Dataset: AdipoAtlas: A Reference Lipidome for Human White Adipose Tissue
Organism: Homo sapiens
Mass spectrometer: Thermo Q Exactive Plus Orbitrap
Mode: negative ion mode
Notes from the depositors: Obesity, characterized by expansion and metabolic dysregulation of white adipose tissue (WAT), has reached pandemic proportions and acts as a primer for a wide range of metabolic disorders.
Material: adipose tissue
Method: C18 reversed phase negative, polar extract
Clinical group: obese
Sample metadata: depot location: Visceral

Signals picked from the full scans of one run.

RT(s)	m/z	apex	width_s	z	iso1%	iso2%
650	212.075	1.3e6	5	-	-	-
653	112.986	3.1e6	4	-	-	-
653	174.956	3.2e6	16	-	-	-
654	132.868	2.4e6	4	-	-	-
656	212.075	1.4e6	3	-	-	-
657	212.075	1.4e6	4	-	-	-
658	132.868	2.3e6	3	-	-	-
659	112.986	3.1e6	2	-	-	-
660	112.986	3.2e6	3	-	-	-
661	212.075	1.4e6	2	-	-	-
663	212.075	1.4e6	2	-	-	-
666	112.986	3.2e6	3	-	-	-
667	212.075	1.5e6	7	-	-	-
669	174.956	3.2e6	9	-	-	-
672	132.868	2.4e6	7	-	-	-
672	112.986	3.3e6	8	-	-	-
673	212.075	1.5e6	4	-	-	-
675	132.868	2.4e6	2	-	-	-
677	212.075	1.4e6	3	-	-	-
677	174.956	3.3e6	19	-	-	-
678	132.868	2.4e6	3	-	-	-
680	212.075	1.5e6	2	-	-	-
683	112.986	3.2e6	4	-	-	-
685	112.986	3.3e6	5	-	-	-
689	112.986	3.3e6	2	-	-	-
690	112.986	3.3e6	2	-	-	-
694	112.986	3.2e6	4	-	-	-
695	132.868	2.4e6	9	-	-	-
697	132.868	2.3e6	2	-	-	-
698	212.075	1.5e6	5	-	-	-
700	248.960	1.6e6	114	-	-	-
708	174.956	3.3e6	22	-	-	-
708	212.075	1.4e6	2	-	-	-
708	134.865	1.2e6	15	-	-	-
711	212.075	1.6e6	4	-	-	-
712	472.401	1.9e7	10	1	29	4
712	462.372	3.9e6	11	1	27	31
712	132.868	2.6e6	10	-	-	-
712	134.865	1.4e6	7	-	-	-
715	112.985	3.5e6	15	-	-	-
715	174.956	3.3e6	17	-	-	-
717	242.943	1.4e6	171	-	-	-
718	112.986	3.4e6	4	-	-	-
718	132.868	2.5e6	5	-	-	-
719	212.075	1.6e6	12	-	-	-
721	112.986	3.3e6	3	-	-	-
724	112.986	3.3e6	3	-	-	-
724	132.868	2.6e6	6	-	-	-
731	212.075	1.6e6	12	-	-	-
732	132.868	2.8e6	3	-	-	-
732	174.956	3.2e6	6	-	-	-
734	112.986	3.2e6	2	-	-	-
736	112.986	3.3e6	7	-	-	-
737	158.975	1.4e6	5	-	-	-
737	132.868	3.1e6	9	-	-	-
737	134.865	2.5e6	26	-	-	-
739	212.075	1.5e6	4	-	-	-
741	112.986	3.3e6	2	-	-	-
743	132.868	2.6e6	7	-	-	-
743	212.075	1.5e6	7	-	-	-
744	174.956	3.2e6	8	-	-	-
747	112.986	3.4e6	5	-	-	-
748	248.960	1.5e6	25	-	-	-
750	212.075	1.4e6	3	-	-	-
752	112.986	3.4e6	3	-	-	-
753	132.868	2.5e6	4	-	-	-
757	212.075	1.5e6	6	-	-	-
758	112.986	3.6e6	12	-	-	-
759	132.868	2.5e6	7	-	-	-
760	248.960	1.6e6	11	-	-	-
761	112.986	3.4e6	2	-	-	-
761	132.868	2.5e6	4	-	-	-
764	112.986	3.5e6	3	-	-	-
766	112.986	3.4e6	7	-	-	-
770	212.075	1.7e6	7	-	-	-
772	212.075	1.6e6	4	-	-	-
775	850.553	3.0e6	10	1	45	13
775	691.503	2.1e6	17	1	41	-
775	134.865	1.3e6	4	-	-	-
775	212.075	1.7e6	2	-	-	-
777	212.075	1.5e6	5	-	-	-
779	132.868	2.6e6	5	-	-	-
782	134.865	1.3e6	7	-	-	-
783	112.985	3.5e6	12	-	-	-
784	212.075	1.5e6	7	-	-	-
788	112.986	3.4e6	2	-	-	-
789	112.985	3.4e6	6	-	-	-
790	134.865	1.2e6	12	-	-	-
795	112.986	3.2e6	3	-	-	-
796	132.868	2.7e6	4	-	-	-
798	688.500	7.6e6	10	1	41	9
798	678.472	1.6e6	11	1	38	28
798	756.488	1.5e6	11	1	41	11
798	134.865	1.3e6	6	-	-	-
799	132.868	2.7e6	10	-	-	-
800	212.075	1.6e6	15	-	-	-
801	134.865	1.3e6	6	-	-	-
803	212.075	1.5e6	2	-	-	-
805	112.985	3.5e6	7	-	-	-
808	112.986	3.3e6	2	-	-	-
809	132.868	2.6e6	5	-	-	-
820	212.075	1.5e6	3	-	-	-
823	134.865	1.3e6	29	-	-	-
823	112.986	3.7e6	5	-	-	-
823	132.868	2.6e6	11	-	-	-
825	112.986	3.6e6	2	-	-	-
826	212.075	1.5e6	6	-	-	-
828	248.960	1.8e6	65	-	-	-
828	316.948	1.5e6	345	-	-	-
828	242.943	1.4e6	35	-	-	-
830	112.986	3.8e6	4	-	-	-
830	212.075	1.6e6	3	-	-	-
832	112.986	3.6e6	3	-	-	-
834	212.075	1.5e6	8	-	-	-
835	112.986	3.8e6	3	-	-	-
835	248.960	1.9e6	117	-	-	-
843	132.868	2.7e6	3	-	-	-
844	212.075	1.5e6	5	-	-	-
844	134.865	1.5e6	18	-	-	-
846	112.986	3.7e6	12	-	-	-
847	212.075	1.5e6	9	-	-	-
853	112.986	3.7e6	6	-	-	-
856	134.865	1.3e6	9	-	-	-
858	112.986	3.8e6	3	-	-	-
858	212.075	1.7e6	5	-	-	-
858	242.943	1.4e6	115	-	-	-
863	112.985	3.7e6	3	-	-	-
863	134.865	1.4e6	5	-	-	-
864	212.075	1.6e6	8	-	-	-
865	132.868	2.9e6	6	-	-	-
865	526.447	1.4e7	10	1	34	6
865	516.419	3.3e6	11	-	-	-
866	112.985	3.7e6	7	-	-	-
867	112.986	3.4e6	3	-	-	-
868	134.865	1.4e6	5	-	-	-
869	212.075	1.6e6	2	-	-	-
870	132.868	2.8e6	5	-	-	-
870	112.986	3.6e6	4	-	-	-
870	134.865	1.3e6	4	-	-	-
872	212.075	1.6e6	3	-	-	-
872	132.868	2.6e6	4	-	-	-
874	212.075	1.5e6	2	-	-	-
880	132.868	2.5e6	2	-	-	-
880	112.986	3.5e6	9	-	-	-
880	719.534	1.8e6	16	-	-	-
881	132.868	2.5e6	5	-	-	-
883	132.868	2.6e6	6	-	-	-
886	212.075	1.6e6	4	-	-	-
888	132.868	2.2e6	4	-	-	-
891	745.550	2.3e6	16	1	44	10
897	134.865	1.2e6	4	-	-	-
898	212.075	1.7e6	11	-	-	-
900	528.463	1.8e7	12	1	34	6
900	518.434	3.5e6	13	1	32	31
901	134.865	1.4e6	7	-	-	-
901	212.075	1.8e6	3	-	-	-
903	212.075	1.6e6	5	-	-	-
904	132.868	2.5e6	10	-	-	-
909	132.868	2.9e6	5	-	-	-
909	212.075	1.6e6	6	-	-	-
912	132.868	3.1e6	9	-	-	-
913	112.985	3.5e6	3	-	-	-
915	112.985	3.6e6	3	-	-	-
916	134.865	2.0e6	34	-	-	-
916	212.075	1.6e6	5	-	-	-
920	132.868	2.8e6	6	-	-	-
920	212.075	1.6e6	5	-	-	-
923	112.986	3.3e6	3	-	-	-
923	132.868	2.6e6	3	-	-	-
924	212.075	1.6e6	5	-	-	-
928	132.868	2.3e6	4	-	-	-
929	212.075	1.6e6	2	-	-	-
933	132.868	2.2e6	9	-	-	-
933	212.075	1.6e6	8	-	-	-
934	112.985	3.3e6	5	-	-	-
938	112.985	3.3e6	5	-	-	-
941	112.985	3.1e6	4	-	-	-
941	212.075	1.6e6	5	-	-	-
945	132.868	2.2e6	7	-	-	-
948	132.868	2.5e6	3	-	-	-
951	112.985	3.9e6	7	-	-	-
951	132.868	3.1e6	6	-	-	-
952	134.865	2.0e6	15	-	-	-
952	112.985	3.9e6	6	-	-	-
952	248.960	1.6e6	20	-	-	-
955	132.868	3.1e6	5	-	-	-
957	132.868	2.9e6	6	-	-	-
957	212.075	1.7e6	3	-	-	-
961	212.075	1.6e6	4	-	-	-
963	554.479	3.3e6	11	1	36	7
964	112.985	5.5e6	9	1	2	-
965	212.075	1.8e6	4	-	-	-
965	134.865	1.3e6	10	-	-	-
965	740.546	4.3e6	13	1	42	9
965	174.956	3.9e6	221	-	-	-
965	158.978	1.7e6	7	1	3	14
966	112.985	5.4e6	7	1	2	2
967	212.075	1.7e6	2	-	-	-
968	773.533	4.7e6	9	1	47	-
969	212.075	1.8e6	2	-	-	-
971	112.985	3.5e6	10	-	-	-
973	580.494	1.5e7	9	1	39	8
974	747.566	1.7e7	13	1	45	11
974	815.553	1.3e6	17	1	47	11
975	212.075	1.8e6	12	-	-	-
976	764.523	1.4e6	8	1	45	13
982	112.985	1.8e6	13	-	-	-
982	782.637	1.5e6	15	1	41	11
985	212.075	1.7e6	4	-	-	-
986	750.529	1.3e6	11	1	41	-
987	212.075	1.7e6	5	-	-	-
989	776.544	5.0e6	14	1	46	12
993	826.560	7.9e6	13	-	-	-
994	827.564	4.0e6	13	-	-	-
995	212.075	1.7e6	11	-	-	-
995	885.549	1.4e6	10	-	-	-
998	852.576	1.8e6	14	-	-	-
1002	600.521	1.1e7	11	1	38	8
1003	212.075	1.7e6	3	-	-	-
1008	802.560	1.7e7	16	1	49	14
1008	828.576	3.0e6	35	1	50	15
1015	212.075	1.7e6	7	-	-	-
1016	112.985	1.5e6	3	-	-	-
1018	212.075	1.6e6	6	-	-	-
1019	112.985	1.6e6	2	-	-	-
1026	212.075	1.6e6	3	-	-	-
1027	797.604	5.9e6	15	-	-	-
1029	798.607	2.7e6	16	1	25	-
1030	212.075	1.6e6	4	-	-	-
1033	810.565	2.6e6	13	1	49	-
1034	212.075	1.7e6	7	-	-	-
1040	212.075	1.8e6	4	-	-	-
1043	132.868	1.5e6	4	-	-	-
1043	722.513	8.3e6	10	1	46	11
1044	748.528	3.3e6	11	1	48	-
1045	212.075	1.7e6	5	-	-	-
1048	132.868	1.4e6	5	-	-	-
1050	582.510	1.3e7	10	1	39	8
1050	786.565	3.6e6	14	1	49	12
1050	812.581	1.4e6	15	1	51	14
1051	212.075	1.6e6	6	-	-	-
1056	212.075	1.7e6	7	1	0	1
1058	698.513	2.9e6	10	1	43	10
1058	112.985	1.8e6	5	-	-	-
1060	612.521	1.2e7	9	1	40	8
1060	566.514	1.4e6	9	1	42	7
1062	212.075	1.8e6	9	-	-	-
1066	775.597	2.2e6	13	1	46	12
1070	778.560	6.1e6	15	1	45	12
1070	804.576	1.9e7	15	1	48	13
1078	854.591	3.9e6	14	-	-	-
1078	212.075	1.8e6	8	-	-	-
1080	855.594	2.0e6	14	1	27	-
1082	212.075	1.8e6	8	1	0	1
1088	766.539	2.4e6	12	1	49	11
1089	212.075	1.7e6	4	-	-	-
1093	830.592	8.7e6	13	1	50	14
1093	112.985	1.6e6	6	-	-	-
1095	212.075	1.6e6	6	-	-	-
1096	132.868	1.3e6	5	-	-	-
1100	112.986	2.0e6	2	-	-	-
1100	212.075	1.7e6	7	-	-	-
1103	132.868	2.0e6	3	-	-	-
1106	132.868	2.2e6	12	-	-	-
1106	212.075	1.7e6	4	-	-	-
1109	112.985	2.8e6	5	-	-	-
1109	134.865	1.2e6	6	-	-	-
1111	212.075	1.6e6	5	-	-	-
1111	112.985	2.7e6	8	-	-	-
1113	788.581	1.5e6	13	1	48	11
1118	212.075	1.7e6	7	-	-	-
1119	700.528	2.3e6	11	1	43	10
1123	750.544	5.7e6	10	1	47	12
1123	132.868	2.2e6	8	-	-	-
1124	212.075	1.7e6	6	-	-	-
1127	112.985	2.4e6	7	-	-	-
1134	610.541	1.5e6	11	1	43	9
1136	132.868	2.0e6	10	-	-	-
1136	212.075	1.6e6	11	-	-	-
1137	726.544	2.2e6	11	1	46	11
1138	112.985	2.9e6	3	-	-	-
1140	132.868	1.9e6	5	-	-	-
1143	174.956	2.5e6	67	-	-	-
1143	212.075	1.7e6	3	-	-	-
1143	112.985	2.8e6	3	-	-	-
1144	855.659	1.5e6	15	1	56	15
1149	803.628	2.1e6	15	1	48	-
1150	212.075	1.8e6	8	-	-	-
1153	832.607	4.1e6	17	1	51	14
1156	212.075	1.7e6	5	-	-	-
1158	744.555	1.6e6	10	1	45	11
1158	829.644	1.5e6	16	1	47	14
1161	132.868	1.6e6	7	-	-	-
1165	132.868	1.9e6	5	-	-	-
1168	174.956	3.0e6	23	-	-	-
1170	134.865	1.6e6	6	-	-	-
1171	112.986	3.9e6	4	-	-	-
1171	132.868	2.4e6	5	-	-	-
1172	212.075	1.6e6	4	-	-	-
1173	132.868	2.6e6	5	-	-	-
1174	212.075	1.7e6	6	-	-	-
1175	134.865	1.5e6	5	-	-	-
1178	132.868	2.5e6	5	-	-	-
1178	134.865	1.3e6	3	-	-	-
1179	112.985	4.7e6	11	-	-	-
1179	132.868	2.7e6	4	-	-	-
1179	134.865	1.2e6	5	-	-	-
1181	212.075	1.6e6	7	-	-	-
1184	112.985	4.7e6	5	-	-	-
1185	132.868	2.7e6	2	-	-	-
1185	622.578	3.0e6	11	1	42	10
1185	134.865	1.4e6	11	-	-	-
1187	212.075	1.7e6	2	-	-	-
1189	132.868	2.7e6	2	-	-	-
1190	112.985	3.9e6	2	-	-	-
1193	212.075	1.7e6	7	-	-	-
1194	728.560	1.2e6	13	-	-	-
1195	132.868	2.7e6	8	-	-	-
1196	690.604	6.2e6	11	1	47	11
1197	112.985	3.9e6	9	-	-	-
1198	132.868	2.4e6	9	-	-	-
1198	212.075	1.7e6	5	-	-	-
1201	212.075	1.7e6	2	-	-	-
1203	638.573	1.5e6	11	1	43	10
1205	212.075	1.8e6	9	-	-	-
1207	112.985	3.0e6	2	-	-	-
1209	857.675	5.6e6	17	-	-	-
1211	664.588	4.1e6	10	1	42	10
1211	858.678	3.0e6	17	-	-	-
1212	112.985	3.5e6	2	-	-	-
1212	132.868	1.8e6	2	-	-	-
1213	212.075	1.6e6	3	-	-	-
1213	112.985	3.5e6	5	-	-	-
1218	212.075	1.7e6	3	-	-	-
1221	831.660	4.9e6	17	1	52	14
1221	132.868	1.8e6	3	-	-	-
1224	212.075	1.7e6	5	-	-	-
1225	112.985	3.7e6	7	-	-	-
1227	132.868	2.1e6	11	-	-	-
1230	112.985	4.2e6	5	-	-	-
1233	212.075	1.7e6	4	-	-	-
1234	174.956	3.8e6	68	-	-	-
1235	112.985	4.6e6	7	-	-	-
1235	132.868	2.2e6	4	-	-	-
1240	676.625	2.3e6	11	1	45	11
1240	678.604	2.0e6	10	1	43	11
1240	112.986	4.7e6	3	-	-	-
1240	132.868	2.6e6	6	-	-	-
1242	112.985	5.0e6	3	-	-	-
1242	134.865	1.3e6	11	-	-	-
1244	112.985	5.1e6	6	-	-	-
1245	132.868	2.8e6	6	-	-	-
1245	212.075	1.8e6	6	-	-	-
1247	112.985	5.2e6	5	-	-	-
1248	212.075	1.6e6	3	-	-	-
1248	132.868	2.7e6	6	-	-	-
1248	248.960	1.8e6	35	-	-	-
1249	650.609	3.2e6	10	1	45	11
1250	112.986	4.8e6	3	-	-	-
1251	134.865	1.3e6	17	-	-	-
1252	132.868	2.7e6	6	-	-	-
1253	692.620	4.8e6	11	1	47	11
1254	212.075	1.7e6	5	-	-	-
1256	212.075	1.8e6	3	-	-	-
1257	845.675	1.4e6	16	1	52	13
1258	112.986	5.0e6	2	-	-	-
1259	132.868	2.6e6	5	-	-	-
1260	112.985	5.2e6	3	-	-	-
1263	132.868	2.7e6	6	-	-	-
1264	134.865	1.3e6	6	-	-	-
1267	112.985	5.3e6	7	-	-	-
1268	666.604	2.6e6	11	1	45	10
1270	692.620	3.9e6	11	1	47	12
1271	132.868	2.9e6	16	-	-	-
1271	134.865	1.4e6	5	-	-	-
1272	174.956	4.2e6	38	-	-	-
1273	248.960	2.1e6	14	-	-	-
1273	316.948	1.8e6	57	-	-	-
1274	112.985	5.6e6	12	-	-	-
1274	134.865	1.3e6	9	-	-	-
1276	112.986	5.5e6	3	-	-	-
1277	174.956	4.2e6	7	-	-	-
1277	212.075	1.7e6	5	-	-	-
1280	132.868	2.9e6	7	-	-	-
1282	132.868	2.4e6	4	-	-	-
1283	212.075	1.8e6	7	-	-	-
1286	132.868	2.3e6	4	-	-	-
1287	859.691	2.8e6	16	1	53	15
1292	212.075	1.8e6	4	-	-	-
1293	132.868	2.4e6	3	-	-	-
1294	680.620	1.3e6	10	-	-	-
1295	212.075	1.6e6	3	-	-	-
1297	212.075	1.7e6	4	-	-	-
1298	248.960	2.1e6	17	-	-	-
1300	248.960	2.1e6	4	-	-	-
1300	158.978	1.3e6	78	-	-	-
1301	132.868	2.8e6	2	-	-	-
1302	212.075	1.8e6	4	-	-	-
1305	212.075	1.6e6	3	-	-	-
1305	134.865	1.3e6	5	-	-	-
